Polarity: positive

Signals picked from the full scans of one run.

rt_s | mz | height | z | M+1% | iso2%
267 | 577.155 | 2.3e1 | - | - | -
267 | 145.933 | 1.2e1 | - | - | -
267 | 804.423 | 1.3e1 | - | - | -
268 | 155.031 | 1.3e1 | - | - | -
268 | 579.167 | 4.0e1 | - | - | -
269 | 186.958 | 3.4e1 | - | - | -
269 | 580.182 | 2.3e1 | - | - | -
269 | 114.972 | 1.0e1 | - | - | -
270 | 771.204 | 3.8e1 | - | - | -
270 | 141.960 | 4.3e1 | - | - | -
270 | 611.164 | 2.4e1 | - | - | -
271 | 801.221 | 4.4e1 | 1 | 51 | -
273 | 279.169 | 3.4e1 | - | - | -
273 | 110.019 | 1.7e1 | - | - | -
274 | 496.215 | 2.5e1 | - | - | -
274 | 112.017 | 1.8e1 | - | - | -
275 | 609.184 | 2.6e1 | - | - | -
275 | 115.965 | 1.5e1 | - | - | -
276 | 577.167 | 3.3e1 | - | - | -
277 | 171.998 | 1.3e1 | - | - | -
278 | 111.985 | 1.4e1 | - | - | -
278 | 139.023 | 1.3e1 | - | - | -
278 | 145.936 | 1.3e1 | - | - | -
279 | 607.175 | 1.6e1 | - | - | -
279 | 554.232 | 1.2e1 | - | - | -
279 | 552.238 | 1.3e1 | - | - | -
279 | 154.995 | 1.3e1 | - | - | -
280 | 137.063 | 2.0e1 | - | - | -
281 | 374.997 | 1.1e1 | - | - | -
281 | 545.209 | 3.2e1 | - | - | -
281 | 165.056 | 2.1e1 | - | - | -
281 | 540.251 | 1.9e1 | - | - | -
282 | 169.975 | 1.2e1 | - | - | -
282 | 115.969 | 1.4e1 | - | - | -
283 | 450.121 | 3.8e1 | - | - | -
283 | 141.959 | 3.3e1 | - | - | -
283 | 759.219 | 2.5e1 | - | - | -
283 | 790.150 | 1.3e1 | - | - | -
284 | 557.161 | 2.6e1 | 1 | 27 | -
284 | 145.935 | 1.4e1 | - | - | -
284 | 139.988 | 1.0e1 | - | - | -
284 | 112.959 | 1.3e1 | - | - | -
285 | 831.236 | 3.6e1 | - | - | -
285 | 171.994 | 1.3e1 | - | - | -
285 | 655.196 | 3.8e1 | - | - | -
285 | 111.983 | 2.3e1 | - | - | -
286 | 625.183 | 1.7e1 | - | - | -
286 | 596.158 | 1.4e1 | - | - | -
287 | 139.023 | 1.1e1 | - | - | -
288 | 141.963 | 3.7e1 | 1 | 19 | -
288 | 577.168 | 3.9e1 | - | - | -
289 | 110.018 | 1.4e1 | - | - | -
289 | 500.268 | 1.4e1 | - | - | -
289 | 652.410 | 1.4e1 | - | - | -
289 | 207.065 | 1.2e1 | - | - | -
290 | 186.961 | 3.7e1 | - | - | -
290 | 145.930 | 1.5e1 | - | - | -
290 | 857.153 | 2.2e1 | - | - | -
291 | 147.045 | 3.6e1 | - | - | -
291 | 428.077 | 3.0e1 | - | - | -
291 | 1654.350 | 2.2e1 | - | - | -
291 | 827.666 | 2.0e1 | - | - | -
291 | 1625.393 | 3.5e1 | - | - | -
291 | 815.198 | 2.5e1 | - | - | -
292 | 177.057 | 5.2e1 | - | - | -
292 | 1565.344 | 4.4e1 | - | - | -
292 | 799.174 | 3.0e1 | - | - | -
292 | 1564.362 | 4.7e1 | - | - | -
292 | 782.665 | 2.3e1 | 2 | 87 | -
292 | 1018.184 | 1.1e1 | - | - | -
293 | 648.081 | 4.4e1 | - | - | -
293 | 1596.367 | 3.5e1 | - | - | -
293 | 797.663 | 3.3e1 | 2 | 136 | -
293 | 785.193 | 2.9e1 | - | - | -
293 | 413.069 | 4.6e1 | - | - | -
293 | 649.087 | 3.7e1 | - | - | -
293 | 785.213 | 2.2e1 | - | - | -
294 | 786.186 | 1.6e1 | - | - | -
294 | 111.983 | 1.5e1 | - | - | -
294 | 509.136 | 4.8e1 | - | - | -
294 | 625.181 | 2.2e1 | - | - | -
295 | 595.165 | 4.8e1 | - | - | -
295 | 156.972 | 1.1e1 | - | - | -
295 | 577.158 | 3.5e1 | 1 | 43 | -
296 | 463.129 | 1.8e1 | - | - | -
296 | 207.066 | 3.9e1 | - | - | -
296 | 175.150 | 1.9e1 | - | - | -
297 | 433.079 | 2.4e1 | - | - | -
297 | 111.986 | 1.8e1 | - | - | -
298 | 579.168 | 2.5e1 | - | - | -
298 | 169.980 | 1.5e1 | - | - | -
298 | 117.959 | 1.0e1 | - | - | -
298 | 594.281 | 1.0e1 | - | - | -
298 | 110.019 | 1.6e1 | - | - | -
299 | 112.958 | 1.5e1 | - | - | -
300 | 115.966 | 1.5e1 | - | - | -
300 | 624.267 | 1.2e1 | - | - | -
300 | 154.991 | 1.5e1 | - | - | -
301 | 159.966 | 1.7e1 | - | - | -
301 | 671.197 | 4.2e1 | - | - | -
302 | 595.175 | 3.8e1 | - | - | -
302 | 738.118 | 2.2e1 | - | - | -
302 | 569.822 | 3.0e1 | - | - | -
302 | 493.142 | 2.0e1 | - | - | -
302 | 638.183 | 1.7e1 | - | - | -
303 | 241.887 | 1.0e1 | - | - | -
303 | 655.187 | 5.0e1 | - | - | -
303 | 111.986 | 1.7e1 | - | - | -
303 | 139.990 | 1.1e1 | - | - | -
303 | 145.932 | 1.1e1 | - | - | -
305 | 112.963 | 1.3e1 | - | - | -
305 | 169.978 | 1.4e1 | - | - | -
306 | 100.508 | 1.1e1 | - | - | -
306 | 127.042 | 1.1e1 | - | - | -
306 | 154.990 | 1.7e1 | - | - | -
307 | 351.075 | 1.9e1 | - | - | -
307 | 743.214 | 4.4e1 | - | - | -
308 | 171.994 | 1.5e1 | - | - | -
308 | 393.207 | 1.8e1 | - | - | -
309 | 787.208 | 2.9e1 | - | - | -
309 | 114.971 | 1.3e1 | - | - | -
310 | 799.173 | 3.7e1 | - | - | -
310 | 145.935 | 1.4e1 | - | - | -
310 | 139.027 | 1.5e1 | - | - | -
311 | 112.014 | 2.5e1 | - | - | -
311 | 640.206 | 1.7e1 | - | - | -
312 | 111.983 | 1.9e1 | - | - | -
312 | 433.124 | 3.0e1 | - | - | -
312 | 112.958 | 1.8e1 | - | - | -
312 | 241.887 | 1.0e1 | - | - | -
313 | 477.289 | 2.6e1 | - | - | -
313 | 154.993 | 1.7e1 | - | - | -
314 | 247.981 | 1.3e1 | - | - | -
314 | 105.034 | 2.3e1 | - | - | -
314 | 111.987 | 2.0e1 | - | - | -
315 | 741.218 | 1.4e1 | - | - | -
315 | 141.962 | 3.4e1 | - | - | -
317 | 546.047 | 2.5e1 | - | - | -
318 | 757.190 | 2.9e1 | - | - | -
318 | 401.161 | 2.1e1 | - | - | -
318 | 1530.307 | 3.8e1 | 1 | 112 | -
318 | 469.049 | 1.9e1 | - | - | -
318 | 330.078 | 1.4e1 | - | - | -
318 | 139.990 | 1.1e1 | - | - | -
319 | 186.956 | 4.2e1 | - | - | -
319 | 633.088 | 2.9e1 | - | - | -
319 | 494.568 | 2.8e1 | - | - | -
319 | 515.129 | 2.6e1 | - | - | -
319 | 636.042 | 1.5e1 | - | - | -
319 | 492.796 | 1.6e1 | - | - | -
320 | 605.080 | 1.3e1 | - | - | -
320 | 469.043 | 1.5e1 | - | - | -
321 | 845.222 | 4.3e1 | 1 | 38 | -
321 | 115.968 | 2.1e1 | - | - | -
321 | 507.114 | 2.1e1 | - | - | -
321 | 156.968 | 1.4e1 | - | - | -
321 | 159.966 | 1.6e1 | - | - | -
322 | 112.016 | 2.5e1 | - | - | -
323 | 463.118 | 2.2e1 | - | - | -
324 | 169.981 | 2.1e1 | - | - | -
324 | 182.975 | 1.3e1 | - | - | -
324 | 114.972 | 1.5e1 | - | - | -
326 | 721.066 | 3.6e1 | - | - | -
326 | 169.976 | 1.6e1 | - | - | -
327 | 141.960 | 4.2e1 | - | - | -
327 | 171.996 | 1.6e1 | - | - | -
327 | 186.961 | 4.2e1 | - | - | -
327 | 115.964 | 1.5e1 | - | - | -
328 | 659.201 | 3.7e1 | 1 | 38 | -
329 | 112.959 | 1.2e1 | - | - | -
330 | 744.217 | 4.5e1 | - | - | -
330 | 331.084 | 3.8e1 | - | - | -
331 | 718.201 | 1.8e1 | - | - | -
331 | 769.226 | 1.2e1 | - | - | -
332 | 771.216 | 2.5e1 | - | - | -
332 | 756.248 | 1.4e1 | - | - | -
332 | 711.193 | 3.7e1 | 1 | 28 | -
332 | 491.119 | 2.3e1 | - | - | -
332 | 692.206 | 1.3e1 | - | - | -
333 | 186.957 | 3.9e1 | - | - | -
333 | 514.139 | 2.9e1 | - | - | -
333 | 715.194 | 2.1e1 | - | - | -
333 | 592.214 | 1.9e1 | - | - | -
333 | 114.966 | 1.3e1 | - | - | -
333 | 145.931 | 1.2e1 | - | - | -
334 | 557.169 | 4.4e1 | - | - | -
334 | 835.271 | 3.1e1 | - | - | -
334 | 597.161 | 2.4e1 | - | - | -
334 | 761.229 | 1.9e1 | - | - | -
334 | 801.229 | 3.9e1 | - | - | -
334 | 154.994 | 1.7e1 | - | - | -
335 | 141.958 | 3.0e1 | - | - | -
335 | 751.083 | 2.4e1 | - | - | -
336 | 497.204 | 1.5e1 | - | - | -
338 | 186.961 | 4.1e1 | - | - | -
338 | 468.232 | 3.1e1 | - | - | -
338 | 660.199 | 2.2e1 | - | - | -
338 | 111.983 | 2.0e1 | - | - | -
338 | 468.241 | 3.7e1 | - | - | -
339 | 599.313 | 3.4e1 | - | - | -
339 | 493.144 | 1.8e1 | - | - | -
339 | 171.995 | 1.3e1 | - | - | -
340 | 508.086 | 1.1e1 | - | - | -
341 | 141.962 | 4.6e1 | - | - | -
341 | 154.990 | 1.9e1 | - | - | -
341 | 145.938 | 1.6e1 | - | - | -
341 | 804.246 | 1.1e1 | - | - | -
341 | 568.171 | 1.9e1 | - | - | -
342 | 769.210 | 2.4e1 | - | - | -
342 | 285.169 | 2.3e1 | - | - | -
342 | 741.191 | 1.7e1 | - | - | -
344 | 186.957 | 3.7e1 | - | - | -
345 | 229.143 | 1.4e1 | - | - | -
345 | 771.231 | 4.9e1 | - | - | -
345 | 114.970 | 1.1e1 | - | - | -
346 | 213.151 | 3.5e1 | - | - | -
347 | 171.992 | 1.4e1 | - | - | -
347 | 139.991 | 1.6e1 | - | - | -
348 | 331.082 | 3.6e1 | - | - | -
349 | 760.224 | 1.6e1 | - | - | -
349 | 659.181 | 1.1e1 | - | - | -
350 | 141.964 | 4.1e1 | - | - | -
350 | 468.233 | 2.9e1 | - | - | -
350 | 497.113 | 1.0e1 | - | - | -
350 | 182.980 | 1.5e1 | - | - | -
351 | 468.242 | 2.9e1 | - | - | -
351 | 759.218 | 2.7e1 | - | - | -
351 | 219.100 | 1.9e1 | - | - | -
353 | 154.992 | 2.3e1 | - | - | -
353 | 139.991 | 1.3e1 | - | - | -
353 | 100.509 | 1.3e1 | - | - | -
354 | 139.040 | 4.3e1 | - | - | -
354 | 278.990 | 1.4e1 | - | - | -
354 | 121.031 | 2.3e1 | - | - | -
355 | 831.239 | 1.9e1 | - | - | -
355 | 358.144 | 2.3e1 | - | - | -
356 | 689.217 | 2.2e1 | - | - | -
356 | 182.971 | 1.1e1 | - | - | -
358 | 154.994 | 1.8e1 | - | - | -
358 | 159.971 | 1.4e1 | - | - | -
358 | 114.969 | 1.1e1 | - | - | -
360 | 211.134 | 4.1e1 | - | - | -
361 | 145.932 | 1.8e1 | - | - | -
361 | 100.507 | 1.2e1 | - | - | -
362 | 631.161 | 2.0e1 | - | - | -
362 | 169.980 | 1.9e1 | - | - | -
362 | 171.999 | 1.7e1 | - | - | -
362 | 156.970 | 1.2e1 | - | - | -
363 | 469.119 | 2.6e1 | - | - | -
363 | 700.206 | 1.8e1 | - | - | -
364 | 353.089 | 1.7e1 | - | - | -
364 | 775.211 | 2.4e1 | - | - | -
364 | 115.965 | 1.7e1 | - | - | -
364 | 159.966 | 1.6e1 | - | - | -
365 | 139.987 | 1.2e1 | - | - | -
365 | 827.287 | 1.0e1 | - | - | -
365 | 331.083 | 2.0e1 | 1 | 25 | -
365 | 681.179 | 1.1e1 | - | - | -
366 | 671.209 | 2.8e1 | - | - | -
367 | 527.158 | 1.2e1 | 1 | 50 | -
368 | 630.134 | 1.0e1 | - | - | -
368 | 570.352 | 1.5e1 | - | - | -
368 | 139.990 | 1.5e1 | - | - | -
369 | 141.962 | 4.2e1 | - | - | -
369 | 111.520 | 1.0e1 | - | - | -
370 | 111.985 | 2.4e1 | - | - | -
372 | 659.208 | 1.7e1 | - | - | -
373 | 171.993 | 1.6e1 | - | - | -
374 | 557.165 | 5.1e1 | - | - | -
376 | 141.959 | 3.3e1 | - | - | -
376 | 112.962 | 1.3e1 | - | - | -
377 | 186.957 | 4.7e1 | - | - | -
377 | 331.080 | 1.7e1 | - | - | -
378 | 179.146 | 2.9e1 | - | - | -
379 | 143.963 | 1.0e1 | - | - | -
379 | 141.964 | 3.5e1 | - | - | -
379 | 481.325 | 2.9e1 | - | - | -
379 | 690.213 | 2.1e1 | - | - | -
379 | 715.299 | 1.2e1 | - | - | -
380 | 481.315 | 3.0e1 | - | - | -
380 | 301.261 | 2.3e1 | - | - | -
380 | 156.968 | 1.3e1 | - | - | -
380 | 413.145 | 1.2e1 | - | - | -
380 | 683.373 | 1.4e1 | - | - | -
380 | 139.991 | 1.3e1 | - | - | -
381 | 669.190 | 2.5e1 | - | - | -
381 | 479.155 | 1.2e1 | - | - | -
382 | 186.960 | 4.8e1 | - | - | -
382 | 283.242 | 1.0e1 | - | - | -
382 | 100.508 | 1.6e1 | - | - | -
383 | 832.145 | 1.9e1 | - | - | -
383 | 833.160 | 1.3e1 | - | - | -
384 | 115.964 | 1.9e1 | - | - | -
384 | 547.293 | 2.9e1 | - | - | -
384 | 605.301 | 1.8e1 | - | - | -
385 | 556.164 | 3.1e1 | - | - | -
387 | 139.988 | 1.6e1 | - | - | -
387 | 729.200 | 2.6e1 | - | - | -
388 | 115.962 | 1.8e1 | - | - | -
388 | 159.967 | 1.3e1 | - | - | -
389 | 419.101 | 3.0e1 | - | - | -
389 | 169.980 | 1.8e1 | - | - | -
389 | 117.957 | 1.0e1 | - | - | -
389 | 100.508 | 1.3e1 | - | - | -
390 | 729.212 | 1.9e1 | - | - | -
390 | 182.984 | 1.3e1 | - | - | -
390 | 303.897 | 1.0e1 | - | - | -
391 | 145.938 | 1.5e1 | - | - | -
391 | 111.519 | 1.2e1 | - | - | -
392 | 171.989 | 1.7e1 | - | - | -
393 | 110.022 | 1.9e1 | - | - | -
394 | 111.984 | 2.4e1 | - | - | -
394 | 143.964 | 1.2e1 | - | - | -
395 | 171.993 | 1.7e1 | - | - | -
396 | 549.302 | 2.9e1 | - | - | -
396 | 769.355 | 1.3e1 | - | - | -
397 | 141.962 | 4.1e1 | - | - | -
397 | 114.971 | 1.1e1 | - | - | -
398 | 169.983 | 2.0e1 | - | - | -
398 | 145.932 | 1.8e1 | - | - | -
398 | 154.990 | 1.3e1 | - | - | -
399 | 159.962 | 1.7e1 | - | - | -
399 | 139.991 | 1.4e1 | - | - | -
399 | 112.961 | 1.4e1 | - | - | -
399 | 169.977 | 1.9e1 | - | - | -
399 | 156.969 | 1.1e1 | - | - | -
400 | 159.969 | 1.1e1 | - | - | -
401 | 100.507 | 1.2e1 | - | - | -
402 | 258.890 | 1.2e1 | - | - | -
403 | 141.963 | 4.1e1 | - | - | -
404 | 557.163 | 1.8e1 | - | - | -
405 | 208.946 | 1.2e1 | - | - | -
409 | 115.967 | 2.2e1 | - | - | -
410 | 139.990 | 1.5e1 | - | - | -
411 | 143.964 | 1.4e1 | - | - | -
411 | 169.980 | 1.8e1 | - | - | -
412 | 114.971 | 1.4e1 | - | - | -
413 | 159.965 | 1.1e1 | - | - | -
414 | 111.521 | 1.0e1 | - | - | -
414 | 141.963 | 4.2e1 | - | - | -
414 | 145.935 | 1.1e1 | - | - | -
415 | 111.983 | 2.4e1 | - | - | -
415 | 100.508 | 1.5e1 | - | - | -
417 | 117.935 | 1.1e1 | - | - | -
418 | 557.166 | 1.3e1 | - | - | -
418 | 599.314 | 3.5e1 | - | - | -
418 | 182.987 | 1.0e1 | - | - | -
419 | 145.929 | 1.4e1 | - | - | -
419 | 159.966 | 1.4e1 | - | - | -
419 | 497.145 | 2.6e1 | - | - | -
419 | 139.994 | 1.3e1 | - | - | -
420 | 171.995 | 1.4e1 | - | - | -
420 | 241.888 | 1.3e1 | - | - | -
422 | 186.962 | 4.4e1 | - | - | -
422 | 330.075 | 2.0e1 | - | - | -
424 | 111.987 | 2.7e1 | - | - | -
424 | 154.989 | 2.1e1 | - | - | -
424 | 145.938 | 1.8e1 | - | - | -
424 | 143.963 | 1.0e1 | - | - | -
425 | 141.963 | 3.9e1 | - | - | -
425 | 549.137 | 1.8e1 | - | - | -
425 | 139.989 | 1.7e1 | - | - | -
426 | 333.092 | 1.6e1 | - | - | -
426 | 301.070 | 1.4e1 | - | - | -
427 | 528.156 | 4.5e1 | - | - | -
428 | 133.103 | 1.5e1 | - | - | -
428 | 213.150 | 1.3e1 | - | - | -
428 | 307.090 | 3.6e1 | - | - | -
428 | 360.281 | 3.5e1 | - | - | -
428 | 267.066 | 2.4e1 | - | - | -
428 | 159.116 | 2.0e1 | - | - | -
429 | 149.133 | 3.9e1 | 1 | 18 | -
429 | 159.121 | 2.0e1 | - | - | -
429 | 177.129 | 1.9e1 | - | - | -
429 | 732.361 | 1.0e1 | - | - | -
429 | 294.221 | 5.0e1 | - | - | -
429 | 385.157 | 4.3e1 | - | - | -
429 | 374.291 | 3.3e1 | - | - | -
430 | 365.142 | 3.2e1 | - | - | -
430 | 154.988 | 1.9e1 | - | - | -
430 | 360.278 | 2.8e1 | - | - | -
430 | 387.155 | 1.8e1 | - | - | -
430 | 114.972 | 1.2e1 | - | - | -
431 | 235.171 | 1.6e1 | - | - | -
431 | 257.190 | 2.2e1 | - | - | -
431 | 497.143 | 2.0e1 | - | - | -
431 | 135.116 | 1.0e1 | - | - | -
432 | 171.995 | 1.8e1 | - | - | -
432 | 715.383 | 1.5e1 | - | - | -
432 | 424.150 | 1.2e1 | - | - | -
433 | 385.149 | 3.1e1 | - | - | -
434 | 139.987 | 2.1e1 | - | - | -
434 | 241.883 | 1.4e1 | - | - | -
436 | 236.941 | 1.3e1 | - | - | -
436 | 675.249 | 1.1e1 | - | - | -
437 | 186.959 | 5.2e1 | - | - | -
437 | 169.978 | 2.1e1 | - | - | -
438 | 141.960 | 4.4e1 | - | - | -
439 | 139.992 | 2.0e1 | - | - | -
439 | 241.885 | 1.5e1 | - | - | -
